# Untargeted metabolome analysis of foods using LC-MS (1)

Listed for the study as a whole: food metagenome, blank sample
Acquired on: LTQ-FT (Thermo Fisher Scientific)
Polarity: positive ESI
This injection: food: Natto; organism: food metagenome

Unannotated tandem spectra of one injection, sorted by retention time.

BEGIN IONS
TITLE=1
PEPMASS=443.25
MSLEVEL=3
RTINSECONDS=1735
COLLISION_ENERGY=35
130.035 4
170.991 4
199.156 2
200.038 1
215.101 1
217.142 100
227.065 23
267.112 5
282.964 1
311.870 4
328.126 3
330.139 21
340.241 3
342.068 31
379.429 1
398.348 1
399.422 3
415.125 12
425.289 29
END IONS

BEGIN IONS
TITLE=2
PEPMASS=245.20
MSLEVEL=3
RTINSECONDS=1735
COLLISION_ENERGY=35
70.002 11
98.032 1
102.143 1
115.925 3
130.055 6
147.978 74
182.070 3
199.120 15
227.126 100
END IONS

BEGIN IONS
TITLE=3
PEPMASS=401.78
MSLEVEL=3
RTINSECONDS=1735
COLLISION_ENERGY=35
236.115 1
244.090 5
260.110 2
289.161 1
321.692 2
335.436 15
344.298 100
346.364 2
363.689 2
367.253 3
378.853 7
380.963 1
392.593 4
393.373 20
END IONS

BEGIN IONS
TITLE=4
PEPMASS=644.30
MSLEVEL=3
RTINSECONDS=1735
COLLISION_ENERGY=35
240.236 6
303.220 11
313.105 6
321.309 5
345.397 8
365.253 6
383.324 12
400.146 30
401.225 11
418.337 62
425.611 8
427.329 12
443.231 21
460.280 4
478.325 5
494.354 23
495.869 6
497.225 7
514.179 10
521.721 6
531.362 5
539.324 18
557.354 4
590.355 8
608.428 14
609.351 20
626.324 100
627.388 55
END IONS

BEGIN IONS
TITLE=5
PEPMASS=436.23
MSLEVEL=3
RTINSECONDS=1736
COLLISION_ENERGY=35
170.918 1
201.996 2
203.209 3
220.060 16
269.128 2
286.019 1
313.065 13
330.982 26
331.591 1
390.190 2
392.310 1
400.325 33
401.175 18
418.138 100
419.261 49
END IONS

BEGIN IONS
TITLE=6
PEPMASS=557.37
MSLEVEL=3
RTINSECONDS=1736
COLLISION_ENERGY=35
212.160 6
226.088 13
240.069 8
241.116 10
258.020 4
305.300 11
309.327 2
310.490 2
323.169 17
327.138 4
328.153 17
345.245 47
346.288 4
355.210 18
363.202 8
424.302 14
425.350 2
442.316 11
443.356 5
452.237 100
460.361 95
470.321 25
488.344 2
495.507 3
511.473 2
521.352 2
539.332 54
540.278 6
END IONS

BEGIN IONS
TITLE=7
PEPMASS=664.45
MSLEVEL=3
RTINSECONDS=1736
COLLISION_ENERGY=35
304.916 6
323.218 17
325.184 9
353.656 39
417.122 7
424.818 16
435.562 6
440.430 12
452.340 100
537.142 8
565.689 78
602.455 16
636.513 90
646.553 76
647.705 48
END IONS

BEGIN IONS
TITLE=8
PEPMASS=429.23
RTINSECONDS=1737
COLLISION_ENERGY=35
245.129 100
401.791 4
417.897 1
END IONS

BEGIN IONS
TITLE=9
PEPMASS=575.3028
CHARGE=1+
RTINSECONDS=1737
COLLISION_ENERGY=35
199.054 2
217.117 10
227.045 6
229.100 2
234.132 7
258.308 2
312.260 3
313.088 5
330.048 4
331.143 26
332.238 2
342.204 12
347.272 2
349.214 42
415.264 3
425.237 11
429.205 1
443.243 90
444.225 4
460.356 3
462.342 6
539.303 5
540.276 6
556.691 7
557.327 100
558.305 27
561.655 1
565.527 2
END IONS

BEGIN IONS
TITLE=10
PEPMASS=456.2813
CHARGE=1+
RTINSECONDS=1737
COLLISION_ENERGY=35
146.967 2
227.132 2
230.196 2
244.134 100
END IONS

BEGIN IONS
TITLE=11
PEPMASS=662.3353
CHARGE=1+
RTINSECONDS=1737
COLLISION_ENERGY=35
220.118 4
313.143 5
330.159 10
331.180 10
383.166 4
400.192 13
401.153 9
418.289 36
419.263 18
425.257 11
436.171 100
443.258 36
444.218 6
494.347 7
512.168 7
514.269 5
522.379 8
531.776 5
539.319 19
540.343 9
549.365 15
556.653 6
557.361 25
609.348 7
626.353 18
627.360 16
644.333 98
645.443 39
END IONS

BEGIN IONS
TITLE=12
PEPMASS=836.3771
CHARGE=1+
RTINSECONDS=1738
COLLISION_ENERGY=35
244.180 2
332.147 3
360.262 2
377.184 9
442.270 3
443.315 2
460.258 5
487.443 1
488.323 9
505.333 7
539.425 2
557.354 2
592.481 1
602.837 2
603.499 5
620.439 22
686.379 2
691.375 1
703.816 1
704.484 13
721.868 1
722.531 3
765.465 1
783.433 3
801.460 5
817.701 3
818.656 16
819.541 100
END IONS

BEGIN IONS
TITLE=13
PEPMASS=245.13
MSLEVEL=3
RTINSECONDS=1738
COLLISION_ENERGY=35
69.935 18
116.176 3
130.046 9
148.022 100
199.145 24
227.128 81
END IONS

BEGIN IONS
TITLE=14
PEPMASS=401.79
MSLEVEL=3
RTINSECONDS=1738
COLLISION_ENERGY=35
244.075 2
271.214 5
289.289 5
335.773 45
344.350 100
351.108 3
365.303 7
385.187 44
393.316 55
END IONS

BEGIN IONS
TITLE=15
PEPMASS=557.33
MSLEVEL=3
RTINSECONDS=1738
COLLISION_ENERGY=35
199.024 2
226.253 3
227.079 4
240.205 1
244.226 2
268.232 1
269.857 1
285.142 4
313.089 3
314.193 3
324.327 2
331.122 100
332.536 1
425.205 2
426.059 2
443.401 3
444.295 9
454.293 2
472.215 1
495.271 1
512.355 1
521.297 1
522.435 1
539.338 12
540.317 14
END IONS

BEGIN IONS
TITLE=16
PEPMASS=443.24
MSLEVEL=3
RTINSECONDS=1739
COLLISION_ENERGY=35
126.103 4
129.938 4
171.064 2
173.136 2
187.210 3
189.000 2
199.177 15
214.818 2
217.114 100
227.121 18
239.203 1
254.326 2
267.369 3
310.042 1
312.128 6
312.960 2
314.176 3
330.007 33
330.651 3
340.251 6
342.246 43
397.696 2
398.728 2
399.415 2
415.335 10
425.214 22
END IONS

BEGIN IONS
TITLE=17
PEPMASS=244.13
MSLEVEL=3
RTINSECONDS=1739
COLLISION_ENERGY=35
69.893 2
100.966 1
129.122 2
130.040 11
146.978 98
198.095 3
209.035 2
226.076 8
227.087 100
END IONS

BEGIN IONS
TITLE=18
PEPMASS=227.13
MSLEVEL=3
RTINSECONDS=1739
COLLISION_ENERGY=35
70.078 100
115.840 39
170.066 20
199.166 14
END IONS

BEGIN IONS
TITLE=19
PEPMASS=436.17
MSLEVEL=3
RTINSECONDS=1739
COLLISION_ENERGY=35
201.944 4
202.934 2
220.025 15
295.292 3
313.208 12
317.464 2
321.265 1
331.089 25
349.473 1
357.152 1
374.232 3
383.213 5
400.162 30
401.186 20
418.205 100
419.322 48
END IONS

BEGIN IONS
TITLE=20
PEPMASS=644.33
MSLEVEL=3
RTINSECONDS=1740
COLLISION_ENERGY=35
303.215 7
330.250 5
330.991 7
373.158 4
382.923 13
384.207 7
400.217 40
401.214 13
418.247 83
425.344 5
427.224 6
443.260 13
494.334 17
496.417 8
513.276 5
514.421 12
521.272 8
522.338 8
531.318 8
539.312 100
564.553 11
579.351 5
600.242 5
608.777 7
609.513 10
625.842 15
626.469 91
627.346 47
END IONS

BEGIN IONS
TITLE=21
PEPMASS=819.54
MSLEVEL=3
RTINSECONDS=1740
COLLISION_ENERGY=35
429.246 6
443.354 7
447.290 18
488.381 22
506.536 8
512.307 11
539.408 8
540.362 13
557.509 10
558.334 13
568.332 6
575.414 18
576.320 14
585.357 16
586.359 8
599.678 5
603.408 84
673.276 22
691.451 100
704.480 6
714.273 6
722.341 13
747.382 6
760.404 7
765.477 18
773.494 8
783.490 59
801.361 97
END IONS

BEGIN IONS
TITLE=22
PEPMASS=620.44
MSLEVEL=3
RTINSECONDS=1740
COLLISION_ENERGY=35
195.153 1
217.229 7
226.261 2
245.052 20
280.484 2
290.467 1
341.377 2
360.220 7
377.265 100
427.487 2
442.249 4
443.395 14
460.483 2
470.517 8
471.170 3
487.337 2
488.368 20
498.561 5
505.326 11
506.466 1
557.511 6
585.388 8
586.481 4
602.297 16
603.445 66
END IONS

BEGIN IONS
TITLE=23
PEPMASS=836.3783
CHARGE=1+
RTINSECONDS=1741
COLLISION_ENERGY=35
244.109 2
332.120 3
377.350 9
391.342 2
442.418 2
443.262 1
460.297 8
470.301 1
471.382 3
488.318 11
505.448 11
539.223 3
557.267 3
589.487 1
603.351 14
620.459 38
686.311 5
691.192 1
704.430 24
722.354 3
765.476 1
774.638 2
783.550 4
801.427 7
817.251 2
818.853 30
819.554 100
826.452 2
END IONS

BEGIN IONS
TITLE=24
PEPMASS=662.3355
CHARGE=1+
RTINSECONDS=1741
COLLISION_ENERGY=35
220.134 4
227.111 5
312.080 6
330.155 7
331.152 11
400.248 12
401.129 9
418.151 40
419.243 16
425.167 13
436.272 96
443.200 36
444.227 5
460.463 6
512.337 5
522.352 7
532.226 5
539.294 19
540.226 14
549.364 12
557.423 29
608.483 5
609.361 7
626.412 18
627.300 21
643.425 11
644.335 100
645.374 41
END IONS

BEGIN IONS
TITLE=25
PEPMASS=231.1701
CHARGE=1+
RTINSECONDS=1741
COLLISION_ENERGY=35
69.054 1
72.007 5
85.928 100
118.018 6
132.080 9
168.120 2
185.086 60
200.943 3
202.986 1
213.083 42
END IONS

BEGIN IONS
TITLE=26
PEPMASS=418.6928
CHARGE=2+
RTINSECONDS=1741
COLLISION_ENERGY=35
126.035 1
132.959 1
153.995 3
171.134 3
189.034 6
199.032 1
217.067 26
285.232 2
332.264 3
352.994 2
377.324 4
400.547 6
401.404 2
409.879 29
485.534 7
502.488 2
505.386 4
603.371 2
609.651 2
620.368 100
621.259 4
704.391 20
705.538 1
749.449 1
END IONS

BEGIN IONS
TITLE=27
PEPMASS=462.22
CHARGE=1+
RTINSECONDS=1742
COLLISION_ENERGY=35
159.004 9
186.984 5
203.121 2
244.104 2
249.199 2
260.194 8
284.979 3
286.177 2
302.674 2
303.278 10
313.154 11
315.084 6
318.198 3
331.083 100
339.321 2
342.258 2
357.252 2
370.404 4
398.401 2
408.224 2
416.299 6
426.307 14
443.432 18
444.282 68
445.318 5
452.494 9
453.207 16
453.840 2
END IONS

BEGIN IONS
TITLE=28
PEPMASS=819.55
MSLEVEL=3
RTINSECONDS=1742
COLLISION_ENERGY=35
314.300 5
360.172 8
429.191 5
447.283 6
488.431 27
506.329 11
512.245 8
530.438 9
539.493 6
540.241 16
557.404 13
558.211 15
575.521 11
576.307 8
585.285 14
594.375 6
603.299 84
627.298 8
655.335 5
672.342 7
673.342 27
691.287 97
704.551 19
722.413 10
765.458 17
773.317 7
783.411 39
801.474 100
END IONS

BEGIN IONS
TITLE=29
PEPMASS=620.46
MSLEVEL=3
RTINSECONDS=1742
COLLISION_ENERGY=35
216.842 7
245.071 17
254.145 1
341.175 2
360.393 1
377.278 100
391.584 1
435.124 1
442.511 2
443.556 4
453.209 4
460.263 1
471.141 4
488.319 8
505.314 31
506.117 3
585.413 11
586.380 6
602.367 7
603.469 47
END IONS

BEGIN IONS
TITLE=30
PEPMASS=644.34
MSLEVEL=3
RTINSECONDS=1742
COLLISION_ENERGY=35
226.450 4
313.173 9
328.194 11
345.317 10
365.265 11
382.454 7
400.253 41
401.473 6
418.263 79
425.331 6
426.086 7
427.307 8
428.130 9
443.172 9
494.431 5
496.285 21
512.363 4
514.285 7
522.164 4
527.074 8
539.402 30
582.323 28
591.270 9
599.505 9
608.389 11
609.486 14
626.452 100
627.292 59
END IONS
